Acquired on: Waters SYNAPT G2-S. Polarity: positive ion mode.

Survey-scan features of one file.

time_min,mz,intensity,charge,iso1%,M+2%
1.20,304.100,6.1e4,1,11,-
1.20,150.077,5.4e4,-,-,-
1.20,132.066,4.1e4,-,-,-
1.20,1117.331,3.2e4,1,80,28
1.20,246.097,3.0e4,-,-,-
1.20,478.110,1.4e4,-,-,-
1.20,133.050,1.2e4,-,-,-
1.22,421.148,4.2e4,1,21,-
1.22,347.054,3.4e4,1,14,10
1.22,420.156,1.7e4,-,-,-
1.25,436.130,5.2e4,-,-,-
1.27,263.110,1.9e6,1,9,2
1.27,437.121,1.2e5,1,20,11
1.27,363.142,3.2e4,1,14,-
1.27,527.188,2.7e4,1,22,-
1.27,453.081,2.3e4,1,33,-
1.27,452.097,1.1e4,-,-,-
1.27,511.216,9.9e3,-,-,-
1.29,279.084,1.4e6,1,9,8
1.29,379.115,1.0e5,1,14,8
1.29,395.076,3.8e4,1,22,-
1.29,378.120,2.2e4,-,-,-
1.29,487.123,1.7e4,1,22,-
1.29,413.087,9.7e3,-,-,-
1.29,357.062,9.5e3,-,-,-
1.29,471.149,9.4e3,-,-,-
1.34,710.204,3.7e5,1,41,10
1.34,693.177,2.1e5,1,40,10
1.34,265.068,1.5e5,1,9,10
1.34,273.048,2.6e4,-,-,-
1.34,461.150,2.0e4,1,30,-
1.34,423.106,1.7e4,1,20,26
1.34,365.084,1.4e4,-,-,-
1.34,289.048,1.3e4,-,-,-
1.34,367.104,1.2e4,-,-,-
1.34,335.131,1.2e4,-,-,-
1.34,663.452,1.0e4,1,46,-
1.34,421.090,1.0e4,-,-,-
1.36,249.095,2.0e5,1,9,-
1.36,1059.279,1.6e4,1,66,25
